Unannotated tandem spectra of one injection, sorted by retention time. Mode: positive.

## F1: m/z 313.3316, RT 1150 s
Mz=295.2081, relInt=100
Mz=231.1782, relInt=96
Mz=109.0825, relInt=67
Mz=110.0844, relInt=54
Mz=151.9282, relInt=52
Mz=253.2095, relInt=46
Mz=277.2094, relInt=37
Mz=258.2097, relInt=28
Mz=111.0522, relInt=27
Mz=187.1456, relInt=22
Mz=257.2407, relInt=18
Mz=117.0512, relInt=14
Mz=255.1762, relInt=14
Mz=257.0538, relInt=13

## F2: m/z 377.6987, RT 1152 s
Mz=251.1461, relInt=100
Mz=253.0895, relInt=86
Mz=252.1288, relInt=83
Mz=157.0783, relInt=79
Mz=159.0940, relInt=73
Mz=171.1753, relInt=71
Mz=323.1469, relInt=53
Mz=295.2240, relInt=53
Mz=315.7094, relInt=50
Mz=211.1672, relInt=47
Mz=238.9594, relInt=46
Mz=224.0844, relInt=45
Mz=281.1279, relInt=43
Mz=197.0456, relInt=42

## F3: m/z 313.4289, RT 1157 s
Mz=257.1957, relInt=100
Mz=296.1468, relInt=55
Mz=109.0907, relInt=51
Mz=240.1665, relInt=32
Mz=285.3373, relInt=31
Mz=124.8971, relInt=24
Mz=111.1392, relInt=20
Mz=269.1483, relInt=20
Mz=297.8030, relInt=18
Mz=226.0216, relInt=11
Mz=284.0841, relInt=10
Mz=210.9280, relInt=9
Mz=201.0530, relInt=9
Mz=267.1156, relInt=8

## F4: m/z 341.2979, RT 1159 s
Mz=197.2096, relInt=100
Mz=137.1433, relInt=88
Mz=111.1470, relInt=82
Mz=201.2090, relInt=75
Mz=173.1155, relInt=74
Mz=321.1490, relInt=71
Mz=283.2174, relInt=70
Mz=146.0529, relInt=66
Mz=265.1724, relInt=65
Mz=121.1159, relInt=63
Mz=125.1003, relInt=60
Mz=295.8341, relInt=59
Mz=109.1059, relInt=53
Mz=322.1777, relInt=51

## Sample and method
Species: Fungi
Instrument: amaZon X
Preparation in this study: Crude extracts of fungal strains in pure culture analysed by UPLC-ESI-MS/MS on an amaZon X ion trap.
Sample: method: UPLC-ESI-MS/MS, amaZon X; material: crude extract of pure fungal culture; setting: root endosphere isolate
Dataset: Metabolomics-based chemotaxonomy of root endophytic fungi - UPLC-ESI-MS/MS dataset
